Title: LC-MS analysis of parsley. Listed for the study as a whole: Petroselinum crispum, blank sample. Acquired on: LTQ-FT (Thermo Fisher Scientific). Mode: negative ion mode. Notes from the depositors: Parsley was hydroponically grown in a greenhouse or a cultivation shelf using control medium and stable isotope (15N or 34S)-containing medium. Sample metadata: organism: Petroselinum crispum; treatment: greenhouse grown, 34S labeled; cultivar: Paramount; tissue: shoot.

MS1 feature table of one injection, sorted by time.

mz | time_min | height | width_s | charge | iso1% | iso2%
1313.4032 | 45.80 | 1.4e5 | 13 | 1 | 60 | 31
881.2351 | 45.84 | 1.2e7 | 15 | 1 | 42 | 11
665.1374 | 45.84 | 2.0e5 | 15 | 1 | 27 | -
1077.2398 | 45.84 | 1.5e5 | 13 | 1 | 55 | 25
1165.2936 | 45.84 | 1.1e5 | 11 | 1 | 68 | 28
1135.2827 | 45.84 | 1.1e5 | 11 | 1 | 61 | 16
469.1352 | 45.87 | 1.2e7 | 15 | 1 | 19 | 1
939.2770 | 45.87 | 7.1e6 | 13 | 1 | 46 | 13
1293.3421 | 45.87 | 2.1e5 | 11 | 1 | 60 | 26
1351.3840 | 45.87 | 1.6e5 | 13 | 1 | 67 | 29
1033.2811 | 45.95 | 2.7e6 | 11 | 1 | 47 | 13
975.2400 | 45.98 | 2.2e6 | 13 | 1 | 45 | 11
1080.2874 | 45.98 | 1.0e5 | 9 | 2 | 124 | -
1051.2666 | 46.02 | 1.3e5 | 13 | 2 | 114 | -
1333.3424 | 46.02 | 1.2e5 | 15 | 2 | 120 | -
1362.3632 | 46.02 | 1.1e5 | 9 | 2 | 150 | -
995.3041 | 46.16 | 1.2e6 | 17 | 1 | 46 | 14
387.1665 | 46.20 | 2.7e5 | 17 | 1 | 17 | -
1127.2838 | 46.29 | 2.6e6 | 30 | 1 | 57 | 13
1127.7886 | 46.29 | 7.9e5 | 30 | 2 | 190 | -
845.2150 | 46.33 | 7.3e5 | 30 | 2 | 79 | -
1409.3646 | 46.33 | 3.5e5 | 25 | 2 | 166 | -
1173.2943 | 46.33 | 2.4e5 | 28 | 1 | 46 | -
509.2248 | 46.33 | 1.2e5 | 16 | 1 | 20 | -
563.1402 | 46.37 | 7.9e6 | 32 | 1 | 27 | 3
609.1457 | 46.37 | 1.9e6 | 34 | 1 | 25 | 3
1029.3475 | 46.37 | 1.6e5 | 14 | 1 | 46 | 16
465.1985 | 46.37 | 1.5e5 | 14 | 1 | 22 | -
991.2730 | 46.55 | 1.2e6 | 15 | 1 | 48 | 14
383.1351 | 46.59 | 5.2e5 | 18 | 1 | 14 | -
855.2575 | 46.59 | 4.1e5 | 13 | 1 | 37 | 10
1021.2831 | 46.66 | 6.2e5 | 13 | 1 | 48 | 14
1157.3010 | 46.66 | 3.0e5 | 21 | 1 | 57 | 17
1233.3119 | 46.74 | 7.3e5 | 11 | 1 | 56 | 18
639.1560 | 46.77 | 9.5e5 | 17 | 1 | 23 | 4
1187.3108 | 46.77 | 3.9e5 | 11 | 1 | 55 | 22
1041.2530 | 46.77 | 1.8e5 | 13 | 1 | 52 | 14
447.0937 | 46.77 | 1.6e5 | 15 | 1 | 22 | -
543.1725 | 46.81 | 2.4e5 | 15 | 1 | 23 | 3
1063.2958 | 46.85 | 1.3e5 | 21 | 1 | 48 | 18
469.1356 | 46.91 | 3.1e5 | 16 | 1 | 18 | -
665.1349 | 46.98 | 1.2e6 | 10 | 1 | 26 | -
621.1458 | 46.98 | 6.7e5 | 12 | 1 | 26 | -
843.4235 | 46.98 | 1.9e5 | 14 | 1 | 34 | 12
811.1942 | 46.98 | 1.5e5 | 14 | 1 | 37 | 8
695.1466 | 47.01 | 1.4e5 | 12 | 1 | 29 | 6
1259.2943 | 47.05 | 2.6e5 | 10 | 1 | 58 | 27
489.1983 | 47.08 | 1.1e5 | 17 | 1 | 23 | -
593.1506 | 47.19 | 5.5e6 | 22 | 1 | 26 | 4
1187.3083 | 47.19 | 1.6e6 | 17 | 1 | 58 | 19
1233.3107 | 47.19 | 7.6e5 | 17 | 1 | 58 | 21
613.2141 | 47.37 | 1.8e5 | 13 | 1 | 25 | 4
667.1517 | 47.37 | 1.1e5 | 45 | 1 | 30 | 8
609.1466 | 47.37 | 9.9e4 | 51 | 1 | 28 | -
595.1665 | 47.40 | 3.7e5 | 11 | 1 | 24 | 4
479.2138 | 47.40 | 2.1e5 | 11 | 1 | 16 | -
563.1410 | 47.43 | 3.9e5 | 60 | 1 | 23 | -
491.2137 | 47.46 | 4.7e5 | 15 | 1 | 20 | 2
419.1927 | 47.46 | 2.1e5 | 13 | 1 | 18 | -
465.1983 | 47.46 | 2.1e5 | 13 | 1 | 21 | -
911.4142 | 47.46 | 1.0e5 | 11 | 1 | 43 | 12
1243.3010 | 47.49 | 2.5e5 | 14 | 1 | 56 | 27
1069.3425 | 47.52 | 1.4e5 | 12 | 1 | 50 | 15
1213.2910 | 47.55 | 1.1e5 | 22 | 1 | 61 | 23
649.1402 | 47.63 | 4.8e6 | 16 | 1 | 28 | 5
605.1505 | 47.63 | 3.5e6 | 16 | 1 | 26 | 4
1299.2894 | 47.63 | 1.1e6 | 13 | 1 | 63 | 22
545.1308 | 47.63 | 2.5e5 | 16 | 1 | 25 | -
573.1831 | 47.73 | 2.4e5 | 14 | 1 | 23 | 4
577.2873 | 47.84 | 1.1e5 | 14 | 1 | 31 | 4
431.0982 | 48.00 | 1.8e6 | 13 | 1 | 19 | 1
863.2043 | 48.00 | 2.8e5 | 13 | 1 | 42 | 10
735.2139 | 48.04 | 2.1e5 | 13 | 1 | 29 | 8
847.2676 | 48.04 | 1.2e5 | 11 | 1 | 45 | 7
371.1716 | 48.04 | 1.0e5 | 8 | 1 | 17 | -
677.2831 | 48.08 | 1.3e5 | 13 | 1 | 37 | 8
1081.2477 | 48.11 | 2.0e5 | 21 | 1 | 53 | 19
523.1829 | 48.11 | 1.1e5 | 16 | 1 | 26 | -
467.2139 | 48.14 | 3.4e5 | 13 | 1 | 16 | -
721.1260 | 48.14 | 1.1e5 | 11 | 1 | 26 | 8
1065.3115 | 48.18 | 9.9e4 | 13 | 1 | 56 | -
605.1506 | 48.22 | 8.1e6 | 50 | 1 | 26 | -
651.1562 | 48.22 | 1.1e6 | 11 | 1 | 24 | 5
607.1665 | 48.22 | 4.4e5 | 9 | 1 | 29 | 5
1117.3634 | 48.22 | 2.0e5 | 11 | 1 | 45 | 20
975.2194 | 48.27 | 6.0e5 | 46 | 1 | 19 | -
975.7215 | 48.27 | 2.8e5 | 46 | 1 | 11 | -
650.1437 | 48.30 | 1.6e6 | 11 | - | - | -
1299.2827 | 48.43 | 1.3e7 | 17 | 1 | 64 | 23
1299.7931 | 48.43 | 1.1e6 | 44 | 1 | 36 | -
1301.2368 | 48.47 | 1.2e5 | 24 | 1 | 29 | -
1121.3015 | 48.55 | 1.3e5 | 22 | 1 | 55 | 24
649.1402 | 48.80 | 7.2e6 | 49 | 1 | 26 | 4
974.2155 | 48.80 | 1.1e6 | 44 | 2 | 93 | -
529.1937 | 48.88 | 1.4e5 | 15 | 1 | 28 | -
649.1252 | 48.88 | 1.0e5 | 12 | - | - | -
1314.2968 | 48.91 | 3.6e5 | 9 | 2 | 132 | -
989.2228 | 48.91 | 3.2e5 | 11 | 2 | 105 | -
1065.3116 | 48.91 | 1.5e5 | 26 | 1 | 45 | 15
1329.2973 | 48.95 | 2.8e6 | 11 | 1 | 68 | 21
1329.8033 | 48.95 | 3.6e5 | 11 | 1 | 40 | 6
719.1838 | 48.95 | 1.0e5 | 18 | 1 | 35 | -
1004.2272 | 49.03 | 1.9e5 | 20 | 2 | 97 | -
1344.3066 | 49.03 | 1.7e5 | 20 | 2 | 130 | -
635.1609 | 49.10 | 3.1e6 | 52 | 1 | 27 | 4
1359.3056 | 49.10 | 2.6e6 | 52 | 1 | 69 | -
1095.3215 | 49.10 | 2.3e5 | 17 | 1 | 59 | 22
1359.8126 | 49.10 | 1.2e5 | 36 | 1 | 40 | -
625.3081 | 49.17 | 3.4e5 | 20 | 1 | 28 | 6
1359.2365 | 49.38 | 1.2e5 | 25 | 1 | 57 | 23
679.1504 | 49.42 | 6.3e6 | 48 | 1 | 29 | -
1019.2322 | 49.42 | 1.3e5 | 34 | 2 | 97 | -
1361.3155 | 49.45 | 6.9e5 | 46 | 1 | 32 | 10
637.1775 | 49.49 | 1.7e5 | 16 | 1 | 31 | 4
681.1655 | 49.52 | 4.4e5 | 16 | 1 | 25 | 7
1107.2830 | 49.55 | 1.1e6 | 16 | 1 | 51 | 18
1357.4421 | 49.55 | 1.3e5 | 14 | 1 | 72 | 32
677.2823 | 49.58 | 8.7e5 | 12 | 1 | 30 | 5
383.1350 | 49.58 | 7.3e5 | 16 | 1 | 16 | 1
855.2568 | 49.58 | 5.2e5 | 14 | 1 | 39 | 11
1105.4155 | 49.58 | 2.1e5 | 12 | 1 | 50 | 17
1077.2750 | 49.62 | 1.3e5 | 19 | 1 | 56 | 15
491.2139 | 49.65 | 1.1e5 | 16 | 1 | 26 | -
1415.3024 | 49.81 | 3.8e5 | 15 | 1 | 66 | 32
1163.2765 | 49.89 | 1.3e5 | 16 | 1 | 53 | 17
647.1610 | 49.93 | 3.2e6 | 20 | 1 | 29 | 5
1471.2921 | 49.93 | 3.8e5 | 16 | 1 | 80 | 30
587.1414 | 49.93 | 2.3e5 | 20 | 1 | 29 | 5
1385.2927 | 49.93 | 1.7e5 | 22 | 1 | 77 | 27
735.1402 | 49.97 | 9.3e6 | 19 | 1 | 34 | 8
1103.2173 | 49.97 | 2.8e5 | 12 | 2 | 100 | -
1060.2183 | 49.97 | 1.3e5 | 17 | 2 | 103 | -
1428.2939 | 49.97 | 1.1e5 | 12 | 2 | 118 | -
1471.7941 | 49.97 | 1.0e5 | 12 | 1 | 39 | -
511.1465 | 50.04 | 1.4e5 | 19 | 1 | 24 | -
663.1932 | 50.10 | 4.1e5 | 14 | 1 | 29 | 6
649.1406 | 50.18 | 1.2e6 | 56 | 1 | 30 | 5
605.1513 | 50.18 | 9.2e5 | 57 | 1 | 28 | 4
821.2147 | 50.18 | 2.3e5 | 14 | 1 | 37 | 10
1097.3732 | 50.28 | 1.5e5 | 19 | 1 | 53 | 20
493.2292 | 50.31 | 6.1e5 | 16 | 1 | 20 | 3
447.2238 | 50.31 | 5.6e5 | 16 | 1 | 19 | 1
667.3187 | 50.31 | 1.3e5 | 22 | 1 | 31 | -
467.2139 | 50.34 | 1.9e5 | 13 | 1 | 19 | -
1183.3742 | 50.34 | 1.0e5 | 15 | 1 | 75 | 24
711.3078 | 50.38 | 5.0e5 | 20 | 1 | 28 | 6
691.1515 | 50.42 | 3.8e5 | 19 | 1 | 30 | 6
269.0458 | 50.49 | 4.5e5 | 6 | - | - | -
1167.2492 | 50.59 | 2.6e5 | 28 | 1 | 62 | 21
935.2830 | 50.63 | 1.2e5 | 15 | 1 | 44 | -
1035.2022 | 50.67 | 6.0e6 | 15 | 1 | 53 | 15
517.0990 | 50.67 | 6.7e5 | 22 | - | - | -
1253.2499 | 50.67 | 2.7e5 | 22 | 1 | 63 | 24
269.0456 | 50.70 | 1.9e6 | 22 | 1 | 12 | 1
473.1089 | 50.70 | 1.2e6 | 22 | 1 | 20 | 1
1294.2613 | 50.70 | 1.3e5 | 13 | 2 | 128 | -
765.1519 | 50.73 | 4.1e5 | 32 | 1 | 34 | 8
1283.2613 | 50.73 | 1.3e5 | 15 | 1 | 56 | 25
965.3307 | 50.88 | 2.2e5 | 15 | 1 | 47 | 12
575.1415 | 50.88 | 9.8e4 | 19 | 1 | 25 | 5
501.1618 | 50.92 | 2.7e5 | 17 | 1 | 19 | 1
493.2291 | 50.95 | 4.4e5 | 12 | 1 | 21 | 2
447.2239 | 50.95 | 3.0e5 | 12 | 1 | 16 | 1
553.2145 | 50.95 | 1.2e5 | 17 | 1 | 23 | -
509.2246 | 50.95 | 9.8e4 | 17 | 1 | 19 | -
709.1773 | 51.02 | 1.7e5 | 14 | 1 | 30 | 6
735.1770 | 51.20 | 4.1e5 | 15 | 1 | 30 | 7
691.1879 | 51.20 | 1.6e5 | 15 | 1 | 30 | 9
1065.2157 | 51.24 | 6.2e5 | 15 | 1 | 49 | 16
1095.2235 | 51.27 | 1.0e6 | 17 | 1 | 53 | 16
299.0563 | 51.27 | 6.9e5 | 30 | 1 | 12 | 1
1197.2584 | 51.27 | 1.3e5 | 39 | 1 | 58 | -
677.1720 | 51.31 | 4.6e5 | 20 | 1 | 28 | 6
635.2560 | 51.31 | 2.7e5 | 17 | 1 | 25 | 4
675.2671 | 51.41 | 3.5e5 | 15 | 1 | 34 | 5
816.1997 | 51.45 | 1.1e5 | 13 | 1 | 34 | 13
547.1091 | 51.60 | 9.4e5 | 17 | 1 | 24 | 3
503.1194 | 51.60 | 8.1e5 | 22 | 1 | 24 | 2
591.1930 | 51.70 | 4.5e5 | 15 | 1 | 22 | -
547.2034 | 51.70 | 3.1e5 | 15 | 1 | 22 | 3
777.1883 | 51.70 | 1.2e5 | 17 | 1 | 35 | 9
473.1092 | 51.77 | 1.9e5 | 17 | 1 | 18 | -
855.1995 | 51.88 | 1.5e5 | 15 | 1 | 39 | 9
599.1982 | 51.92 | 2.9e5 | 19 | 1 | 26 | 5
689.3026 | 51.92 | 1.1e5 | 13 | 1 | 28 | 5
605.1507 | 52.28 | 1.4e6 | 17 | 1 | 28 | 4
447.2235 | 52.28 | 8.6e5 | 26 | 1 | 18 | 1
493.2289 | 52.28 | 8.1e5 | 24 | 1 | 19 | 1
651.1570 | 52.28 | 2.3e5 | 17 | 1 | 29 | 5
1197.4260 | 52.28 | 1.5e5 | 15 | 1 | 58 | 27
749.1919 | 52.32 | 1.9e6 | 17 | 1 | 33 | 5
705.2028 | 52.32 | 6.2e5 | 19 | 1 | 28 | 6
691.1512 | 52.32 | 3.8e5 | 19 | 1 | 27 | 6
647.1620 | 52.32 | 3.1e5 | 17 | 1 | 27 | 5
423.2237 | 52.42 | 4.9e5 | 14 | 1 | 14 | -
469.2294 | 52.42 | 2.6e5 | 12 | 1 | 17 | -
907.2883 | 52.46 | 1.1e5 | 17 | 1 | 42 | 12
719.2183 | 52.56 | 1.0e6 | 16 | 1 | 34 | 7
693.1663 | 52.63 | 1.0e6 | 16 | 1 | 31 | 5
649.1772 | 52.63 | 5.1e5 | 16 | 1 | 27 | 5
